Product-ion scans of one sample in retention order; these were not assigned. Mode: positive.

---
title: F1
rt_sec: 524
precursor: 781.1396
mz_values: [115.113,141.120,174.158,175.134,269.719,311.874,327.761,337.125,384.292,515.344,594.476,772.093,777.559,778.546]
intensity_values: [58,62,55,68,55,60,58,60,62,55,58,100,55,68]

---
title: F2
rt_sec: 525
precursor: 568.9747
mz_values: [115.112,117.091,173.154,214.154,231.193,233.174,241.200,243.176,269.720,272.199,289.236,298.742,327.761,405.320]
intensity_values: [39,41,100,19,26,25,16,22,43,14,14,18,14,28]

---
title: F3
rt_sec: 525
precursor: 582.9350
mz_values: [115.111,173.153,214.156,231.194,243.178,272.194,301.717,571.410,571.917,572.417,579.926,580.427,580.926,581.428]
intensity_values: [4,12,4,6,7,5,4,11,11,9,75,100,56,12]

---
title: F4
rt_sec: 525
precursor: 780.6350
mz_values: [157.121,173.154,175.134,223.970,227.202,309.229,315.187,369.789,630.220,712.490,724.352,771.200,771.934,778.642]
intensity_values: [27,100,64,26,40,27,27,33,29,27,27,29,30,30]

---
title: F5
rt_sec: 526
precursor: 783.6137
mz_values: [115.111,117.091,173.153,175.130,231.197,243.180,291.214,337.104,365.130,780.590,780.904,781.097,781.600,782.098]
intensity_values: [16,11,11,10,16,10,9,9,10,71,9,100,53,9]

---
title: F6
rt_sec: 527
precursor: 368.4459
mz_values: [114.125,202.074,233.218,244.096,263.858,282.961,297.995,303.906,366.137]
intensity_values: [17,18,17,18,18,18,18,18,100]

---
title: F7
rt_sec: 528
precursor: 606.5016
mz_values: [173.151,227.203,365.130,594.899,595.415,596.411,597.374,597.872,597.950,598.458,598.974,600.435,600.943,603.419]
intensity_values: [40,62,33,43,51,42,80,42,57,100,37,45,33,37]

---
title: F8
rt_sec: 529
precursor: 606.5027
mz_values: [115.113,117.090,173.153,233.171,269.718,298.736,594.898,595.396,595.912,597.954,598.452,598.957,600.429,600.937]
intensity_values: [28,36,83,35,24,23,41,27,23,100,99,31,28,44]

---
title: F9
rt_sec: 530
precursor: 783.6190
mz_values: [173.152,174.155,175.133,214.148,231.192,233.187,308.247,365.140,772.073,780.522,780.593,781.094,781.593,782.096]
intensity_values: [8,7,7,7,13,10,7,14,8,8,77,100,53,21]

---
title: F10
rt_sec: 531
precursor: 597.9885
mz_values: [115.111,117.091,173.154,175.134,214.152,231.196,233.175,241.195,269.720,272.200,298.740,327.762,356.781,405.322]
intensity_values: [73,27,97,28,31,58,48,35,100,45,41,31,30,27]

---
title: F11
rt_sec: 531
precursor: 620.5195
mz_values: [115.110,185.194,255.239,269.148,319.870,464.902,497.037,597.959,612.475,616.928,617.792,617.934,618.392,618.449]
intensity_values: [69,47,45,45,45,47,59,100,65,78,59,80,47,76]

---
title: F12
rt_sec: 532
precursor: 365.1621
mz_values: [107.977,150.977,165.085,243.094,321.993,348.184]
intensity_values: [100,83,83,96,91,91]

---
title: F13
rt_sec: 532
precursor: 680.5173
mz_values: [238.139,251.046,327.074,328.088,337.104,365.134,383.141,439.204,440.208,495.264,496.259,663.454,664.456,665.458]
intensity_values: [12,19,32,12,18,33,51,43,27,19,14,100,45,14]

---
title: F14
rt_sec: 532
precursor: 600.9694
mz_values: [115.110,117.091,173.152,231.195,233.173,241.199,243.174,269.720,270.221,272.198,597.958,598.457,598.959,599.461]
intensity_values: [50,33,87,46,35,25,31,29,25,35,100,83,65,22]

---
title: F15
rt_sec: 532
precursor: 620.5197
mz_values: [173.151,289.230,357.292,597.964,608.917,609.429,609.925,611.971,612.475,616.937,617.435,617.940,618.444,618.941]
intensity_values: [48,19,21,20,24,24,35,51,39,18,51,100,30,17]

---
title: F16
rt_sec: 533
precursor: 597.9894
mz_values: [115.112,117.090,173.153,174.157,185.134,231.195,233.175,243.178,269.719,272.197,289.239,298.739,299.243,327.760]
intensity_values: [36,38,100,19,18,42,25,37,48,30,17,21,17,23]

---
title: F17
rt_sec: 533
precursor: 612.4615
mz_values: [173.152,214.156,243.179,301.220,600.436,600.935,601.435,608.947,609.448,609.949,610.451,610.955]
intensity_values: [7,5,6,5,7,10,9,72,100,55,18,6]

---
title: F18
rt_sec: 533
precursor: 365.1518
mz_values: [184.886,187.145,244.116,269.080]
intensity_values: [100,76,72,69]

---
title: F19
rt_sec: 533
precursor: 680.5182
mz_values: [251.048,327.077,328.081,337.104,365.136,366.156,383.140,384.145,439.202,440.208,495.264,663.456,664.461,665.458]
intensity_values: [16,34,24,18,44,12,44,12,41,21,21,100,48,15]

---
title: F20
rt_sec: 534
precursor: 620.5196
mz_values: [115.111,117.091,173.155,227.201,231.195,289.231,597.958,608.922,611.974,612.468,616.930,617.435,617.939,618.429]
intensity_values: [39,32,41,21,21,16,24,23,53,30,54,100,75,30]

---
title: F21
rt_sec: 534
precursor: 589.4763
mz_values: [115.111,117.089,173.153,175.133,231.198,232.180,233.175,234.179,249.206,291.213,347.276,349.259,407.297,587.388]
intensity_values: [24,44,100,56,25,15,44,14,12,34,14,19,11,11]

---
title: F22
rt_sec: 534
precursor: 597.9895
mz_values: [115.111,117.090,173.153,174.157,175.130,214.156,231.195,233.175,241.199,243.175,269.719,298.741,327.761,328.257]
intensity_values: [52,53,100,18,36,21,46,41,33,31,47,47,27,20]

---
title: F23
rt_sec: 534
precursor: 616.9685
mz_values: [115.110,116.116,117.090,157.119,173.152,175.138,227.195,363.197,365.138,419.941,608.421,611.974,612.478,613.929]
intensity_values: [76,35,59,32,100,36,60,32,49,32,63,61,53,55]

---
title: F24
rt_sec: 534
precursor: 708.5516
mz_values: [251.047,307.111,327.077,365.131,383.138,384.143,439.202,440.205,495.264,496.266,607.390,608.393,663.455,664.454]
intensity_values: [18,16,57,38,51,28,78,23,50,18,14,14,100,32]

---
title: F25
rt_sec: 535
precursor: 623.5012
mz_values: [117.089,173.154,303.892,611.965,612.475,612.972,616.919,620.419,620.484,620.557,620.611,620.983,621.487,621.984]
intensity_values: [6,10,6,20,12,11,10,11,100,13,7,57,64,20]

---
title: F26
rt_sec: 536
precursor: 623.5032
mz_values: [173.154,231.199,598.455,599.460,611.969,612.480,619.925,620.396,620.483,620.561,620.986,621.421,621.490,621.988]
intensity_values: [13,7,11,8,15,14,8,11,100,8,94,10,49,14]

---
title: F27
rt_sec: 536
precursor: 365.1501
mz_values: [139.919,149.139,161.933,183.101,226.949,243.093,253.027,259.952,281.145,349.294]
intensity_values: [100,95,100,95,91,82,86,91,95,86]

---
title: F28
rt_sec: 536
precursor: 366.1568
mz_values: [244.105,282.821,326.213]
intensity_values: [95,100,95]

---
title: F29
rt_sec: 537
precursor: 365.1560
mz_values: [107.969,129.987,158.966,173.151,210.992,214.970,231.056,243.098,267.159,327.227,362.220,363.146]
intensity_values: [90,71,77,61,61,55,61,100,61,64,68,48]

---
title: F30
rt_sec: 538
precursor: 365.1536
mz_values: [129.991,180.089,214.966,215.956]
intensity_values: [80,100,100,95]

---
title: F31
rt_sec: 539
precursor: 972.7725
mz_values: [227.201,228.204]
intensity_values: [100,10]

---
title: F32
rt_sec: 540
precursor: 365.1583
mz_values: [107.968,115.098,129.991,170.156,206.159,243.102,321.259]
intensity_values: [47,72,69,59,59,100,62]

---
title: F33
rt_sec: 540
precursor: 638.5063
mz_values: [115.110,117.092,173.151,231.188,626.976,627.045,627.474,627.974,629.958,630.449,635.489,635.988,636.494,636.992]
intensity_values: [18,13,17,14,38,15,26,15,14,12,56,100,51,15]

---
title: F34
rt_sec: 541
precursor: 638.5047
mz_values: [115.110,173.152,175.131,231.192,233.172,327.760,626.977,627.473,627.980,629.453,635.488,635.991,636.492,636.994]
intensity_values: [12,16,10,16,13,16,19,34,19,10,100,96,72,31]

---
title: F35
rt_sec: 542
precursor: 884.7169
mz_values: [227.201,228.203]
intensity_values: [100,21]

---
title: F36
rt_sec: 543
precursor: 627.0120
mz_values: [117.090,173.154,176.136,231.195,269.719,289.238,291.220,298.739,299.243,301.222,309.224,356.778,617.443,625.473]
intensity_values: [28,99,25,100,32,28,26,53,33,31,25,27,27,34]

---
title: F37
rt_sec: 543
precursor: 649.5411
mz_values: [108.066,115.113,124.082,313.255,337.105,338.105,640.989,645.954,646.454,646.956,647.126,647.428,647.480,647.964]
intensity_values: [21,29,20,22,100,22,28,21,29,56,25,29,21,24]

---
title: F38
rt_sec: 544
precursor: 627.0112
mz_values: [115.112,117.089,173.154,174.159,231.196,243.173,269.718,270.218,289.239,298.740,299.241,327.763,443.840,624.800]
intensity_values: [43,30,100,19,41,20,33,16,36,42,21,22,15,17]

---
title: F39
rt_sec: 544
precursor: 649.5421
mz_values: [153.105,173.153,209.024,213.185,227.199,244.849,259.141,337.103,615.967,640.991,645.956,646.451,646.955,647.457]
intensity_values: [27,41,26,74,48,26,26,100,26,33,54,64,53,70]

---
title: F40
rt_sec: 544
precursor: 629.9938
mz_values: [115.113,117.091,173.153,231.194,233.174,269.719,272.197,289.237,298.742,327.760,626.976,627.478,627.985,628.476]
intensity_values: [40,26,76,38,39,32,37,26,43,35,95,100,35,30]

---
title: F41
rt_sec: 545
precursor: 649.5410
mz_values: [117.091,173.154,174.152,227.198,337.103,626.972,627.466,640.987,641.483,642.003,645.955,646.460,646.961,647.455]
intensity_values: [49,51,28,39,96,31,42,47,64,42,79,100,48,56]

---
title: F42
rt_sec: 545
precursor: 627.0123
mz_values: [115.111,117.093,173.152,174.156,175.131,231.194,233.173,243.176,269.720,272.196,298.741,327.759,356.786,463.368]
intensity_values: [37,22,100,17,14,68,40,23,46,18,33,25,29,14]

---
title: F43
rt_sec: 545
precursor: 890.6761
mz_values: [227.201,228.202,229.205,283.264,319.700,591.397,601.414,640.435,690.428,885.663,886.670,886.884,887.676,888.678]
intensity_values: [84,100,36,16,18,23,17,26,23,38,60,17,51,37]

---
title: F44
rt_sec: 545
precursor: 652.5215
mz_values: [117.090,173.153,175.134,337.103,627.486,640.989,641.494,648.948,649.433,649.505,649.915,650.007,650.510,651.010]
intensity_values: [7,14,9,14,7,6,11,6,8,100,6,69,46,18]

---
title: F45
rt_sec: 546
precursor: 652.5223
mz_values: [115.110,117.090,173.151,337.104,640.985,641.484,648.431,648.927,649.441,649.505,649.943,650.004,650.508,651.006]
intensity_values: [7,6,9,12,8,7,5,16,8,100,5,89,46,31]

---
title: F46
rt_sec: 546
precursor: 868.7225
mz_values: [173.160,214.156,227.201,228.200,231.196,233.176,245.120,271.085,298.743,360.251,575.182,648.928,731.835,865.560]
intensity_values: [21,22,100,29,19,21,20,19,21,22,23,21,24,22]

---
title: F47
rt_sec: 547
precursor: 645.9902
mz_values: [133.085,173.156,231.197,233.171,289.236,577.368,626.995,637.938,638.435,640.989,641.953,642.457,642.959,643.462]
intensity_values: [40,59,49,51,36,42,48,65,39,100,81,82,38,72]

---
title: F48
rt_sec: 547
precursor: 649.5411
mz_values: [115.114,117.091,173.151,337.106,442.310,626.977,637.449,640.991,641.492,641.983,645.959,646.452,646.948,647.460]
intensity_values: [23,27,23,46,20,17,22,52,22,17,100,63,57,43]

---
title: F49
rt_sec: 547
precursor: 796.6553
mz_values: [227.200,228.203,682.889]
intensity_values: [100,13,4]

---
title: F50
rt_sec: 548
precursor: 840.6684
mz_values: [227.201,228.204]
intensity_values: [100,14]

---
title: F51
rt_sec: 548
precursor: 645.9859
mz_values: [115.118,174.153,231.192,249.218,254.715,299.731,637.444,637.937,638.439,640.997,642.445,642.944,642.979,643.496]
intensity_values: [47,31,50,27,28,33,40,65,50,100,52,67,42,28]

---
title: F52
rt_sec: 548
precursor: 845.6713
mz_values: [117.089,227.199,228.204,229.202,229.231,341.157,365.136,523.719,640.448,640.800,645.414,841.643,842.652,843.654]
intensity_values: [7,100,63,16,7,9,8,9,12,8,18,50,25,12]

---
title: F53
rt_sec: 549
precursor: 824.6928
mz_values: [157.121,177.111,215.141,227.199,228.200,269.719,320.172,367.258,566.333,644.474,820.544,821.550,822.531,822.576]
intensity_values: [11,11,12,100,28,11,11,14,11,11,30,26,15,13]

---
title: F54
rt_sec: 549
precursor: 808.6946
mz_values: [98.067,173.154,226.958,227.201,228.205,255.230,269.719,270.225,283.262,284.261,327.762,801.603,804.577,805.570]
intensity_values: [9,10,8,100,10,21,9,9,75,20,8,9,17,18]

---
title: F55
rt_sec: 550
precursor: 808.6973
mz_values: [115.075,115.111,173.154,175.137,227.200,228.204,255.232,269.719,283.263,284.265,640.941,804.581,805.587,806.633]
intensity_values: [10,15,16,11,100,17,18,12,100,20,9,10,15,9]

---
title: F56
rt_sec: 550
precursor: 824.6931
mz_values: [95.086,227.202,256.234,273.185,282.824,358.329,432.960,483.663,560.680,619.401,753.922,757.542,781.720,820.546]
intensity_values: [28,100,27,30,28,24,34,28,26,32,28,30,34,39]

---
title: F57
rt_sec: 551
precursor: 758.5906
mz_values: [183.168,227.201,228.203,229.206,230.208,233.173,302.179,321.278,557.367,558.369,559.379,754.597,755.600,756.603]
intensity_values: [10,88,92,46,12,15,10,15,74,18,15,100,62,17]

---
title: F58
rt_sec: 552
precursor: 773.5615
mz_values: [115.109,123.941,134.085,189.094,233.173,260.917,287.177,304.957,349.257,351.934,521.982,565.421,592.892,624.816]
intensity_values: [67,58,72,64,64,67,61,58,58,58,72,69,64,100]

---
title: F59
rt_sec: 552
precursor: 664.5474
mz_values: [115.072,115.111,117.092,173.150,270.216,309.281,311.290,335.955,360.247,369.277,425.242,655.998,656.510,656.999]
intensity_values: [32,51,54,79,31,100,39,30,30,30,34,48,92,44]

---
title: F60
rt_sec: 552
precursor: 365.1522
mz_values: [243.088,321.868]
intensity_values: [95,100]

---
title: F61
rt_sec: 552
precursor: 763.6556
mz_values: [193.140,233.179,303.792,321.274,388.881,401.768,487.329,559.373,561.391,704.837,745.571,759.549,760.552,761.554]
intensity_values: [7,15,8,15,7,9,8,12,7,7,13,100,91,28]

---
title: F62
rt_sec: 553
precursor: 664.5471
mz_values: [115.111,117.089,173.153,175.131,270.726,283.262,289.242,655.998,656.496,656.997,658.467,658.972,659.493,661.476]
intensity_values: [35,100,36,34,20,31,22,59,68,37,35,48,24,28]

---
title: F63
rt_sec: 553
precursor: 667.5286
mz_values: [115.112,117.090,173.152,283.259,309.282,311.296,655.987,656.497,657.005,658.978,664.512,665.012,665.516,666.014]
intensity_values: [26,17,25,15,25,15,17,13,12,12,100,96,58,17]

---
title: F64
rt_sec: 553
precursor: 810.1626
mz_values: [115.113,117.091,173.153,175.132,227.200,228.199,231.193,255.230,283.262,284.263,299.266,801.651,808.576,808.650]
intensity_values: [29,24,37,26,67,14,29,19,100,28,15,17,18,61]

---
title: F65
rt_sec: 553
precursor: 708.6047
mz_values: [227.200,228.203,365.136,366.140]
intensity_values: [100,22,10,5]

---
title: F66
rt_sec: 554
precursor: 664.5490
mz_values: [115.113,117.090,157.123,173.154,174.152,231.197,233.174,283.265,309.276,655.994,656.500,657.001,658.476,658.977]
intensity_values: [65,38,21,98,22,35,33,28,31,80,100,35,30,26]

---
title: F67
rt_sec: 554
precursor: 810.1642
mz_values: [115.111,173.154,174.163,175.136,213.070,227.201,283.262,284.263,337.107,445.313,766.519,804.576,807.513,808.631]
intensity_values: [48,59,25,56,27,80,100,38,25,27,30,29,62,37]

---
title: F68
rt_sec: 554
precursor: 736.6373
mz_values: [97.070,107.082,127.110,145.087,223.078,225.183,227.200,298.884,302.909,344.108,554.394,669.463,689.973,692.540]
intensity_values: [11,11,11,11,12,10,100,12,12,11,11,15,10,13]

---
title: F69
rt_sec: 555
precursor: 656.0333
mz_values: [115.112,173.153,174.158,231.196,233.176,250.201,272.193,289.245,298.740,299.244,327.758,347.281,356.786,385.809]
intensity_values: [65,99,55,100,52,34,42,34,34,40,54,35,51,39]

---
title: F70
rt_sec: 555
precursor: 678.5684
mz_values: [102.097,117.095,173.154,227.198,233.173,337.103,365.137,380.285,563.377,666.962,670.514,673.289,675.479,675.982]
intensity_values: [36,37,81,37,41,73,100,42,37,59,68,49,83,71]

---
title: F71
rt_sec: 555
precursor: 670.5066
mz_values: [115.111,173.153,666.990,667.492,667.992,668.497,668.992]
intensity_values: [6,4,85,100,47,15,5]

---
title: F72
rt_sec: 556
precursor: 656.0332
mz_values: [115.112,117.089,173.153,175.138,231.195,233.176,243.176,269.718,270.220,298.741,299.242,327.760,330.241,356.786]
intensity_values: [27,18,100,18,36,40,16,30,21,50,20,25,23,16]

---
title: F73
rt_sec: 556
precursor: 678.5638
mz_values: [117.093,159.137,255.232,283.263,337.104,365.134,366.138,666.974,670.016,674.979,675.482,675.978,676.467,676.986]
intensity_values: [46,26,22,28,33,100,46,40,26,43,71,51,39,41]

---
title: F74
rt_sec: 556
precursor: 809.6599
mz_values: [115.075,115.110,117.092,173.154,174.156,233.173,289.235,328.277,369.254,621.457,669.453,694.781,802.379,804.491]
intensity_values: [42,81,47,100,30,47,38,33,30,32,44,38,33,43]

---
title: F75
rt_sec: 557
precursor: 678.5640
mz_values: [115.110,117.091,173.154,227.196,233.173,255.230,283.263,337.104,365.134,670.004,674.976,675.480,675.976,676.487]
intensity_values: [19,25,33,33,23,41,78,43,100,24,81,62,51,22]

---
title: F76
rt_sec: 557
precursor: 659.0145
mz_values: [115.111,117.090,173.152,175.133,227.199,231.195,233.175,269.720,298.739,299.240,655.997,656.498,656.997,657.503]
intensity_values: [24,18,53,15,58,77,19,21,21,25,100,79,71,21]

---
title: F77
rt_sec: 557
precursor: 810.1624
mz_values: [115.111,117.091,172.986,173.155,176.136,185.135,227.199,231.194,233.169,241.213,270.219,503.324,637.763,669.475]
intensity_values: [55,60,26,100,28,65,69,48,36,28,30,31,27,36]

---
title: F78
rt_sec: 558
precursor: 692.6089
mz_values: [187.153,192.944,203.031,215.129,227.132,227.200,228.201,252.900,272.203,289.081,309.278,403.307,656.945,689.457]
intensity_values: [9,9,9,9,10,100,28,10,12,9,15,9,9,15]

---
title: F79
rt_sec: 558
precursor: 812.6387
mz_values: [115.113,129.987,173.151,231.196,233.174,600.892,669.458,731.642,781.159,801.095,809.618,810.116,810.618,811.116]
intensity_values: [7,7,22,8,12,6,10,6,8,7,84,100,59,27]

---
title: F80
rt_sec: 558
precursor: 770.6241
mz_values: [221.140,227.202,255.232,262.197,291.706,349.904,561.424,569.418,669.957,766.629,767.558,767.622,768.618,769.004]
intensity_values: [30,100,29,33,33,33,30,34,44,65,41,37,96,48]

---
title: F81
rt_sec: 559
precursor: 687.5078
mz_values: [685.466]
intensity_values: [100]

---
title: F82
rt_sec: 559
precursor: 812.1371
mz_values: [115.112,117.091,173.153,174.156,227.198,231.195,233.178,429.288,669.498,809.613,809.937,810.114,810.222,810.616]
intensity_values: [14,9,36,6,8,8,9,7,11,100,6,77,7,69]

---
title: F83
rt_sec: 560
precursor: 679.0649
mz_values: [115.111,173.157,227.201,283.264,284.270,337.106,365.133,366.138,670.019,675.480,675.982,676.472,676.672,677.456]
intensity_values: [35,35,34,50,49,37,59,41,42,34,55,42,22,100]

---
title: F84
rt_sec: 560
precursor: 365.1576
mz_values: [158.966,163.078,243.102,277.914,298.919,363.172]
intensity_values: [100,56,47,56,53,44]

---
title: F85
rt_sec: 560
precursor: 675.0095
mz_values: [115.111,173.155,256.237,283.265,337.106,365.135,666.459,667.466,670.477,670.973,671.499,671.967,672.490,673.499]
intensity_values: [51,47,20,28,18,36,18,18,22,21,100,22,45,17]

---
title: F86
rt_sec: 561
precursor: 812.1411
mz_values: [115.110,117.091,173.155,175.134,203.167,231.196,233.169,241.216,313.195,365.128,539.411,809.615,810.117,810.617]
intensity_values: [17,12,23,8,5,6,13,8,8,7,6,96,100,57]

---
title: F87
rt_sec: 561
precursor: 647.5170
mz_values: [115.115,117.093,173.155,175.135,227.201,231.196,233.176,249.227,255.245,266.172,278.225,337.110,645.452,645.883]
intensity_values: [22,33,51,28,71,42,43,19,20,20,19,100,23,21]

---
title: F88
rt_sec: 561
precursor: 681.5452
mz_values: [117.089,173.152,227.198,255.237,283.261,337.103,365.136,366.143,656.495,677.962,678.529,679.030,679.527,680.028]
intensity_values: [10,13,9,8,14,14,28,10,11,9,100,81,57,19]

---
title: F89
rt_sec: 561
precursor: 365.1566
mz_values: [107.966,165.085,212.922,217.032,243.100]
intensity_values: [58,42,36,36,100]

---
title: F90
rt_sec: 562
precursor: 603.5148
mz_values: [173.156,227.199,228.203,241.195,259.106,275.876,296.240,315.261,371.189,385.763,385.791,455.801,474.815,600.480]
intensity_values: [8,100,39,7,6,7,6,6,7,7,7,9,6,6]

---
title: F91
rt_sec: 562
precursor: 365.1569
mz_values: [107.966,151.092,192.136,193.021,226.952,243.098,277.921,300.802]
intensity_values: [43,45,50,43,50,100,43,45]

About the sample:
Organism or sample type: Homo sapiens
Acquired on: maXis
Material: skin swab
Project: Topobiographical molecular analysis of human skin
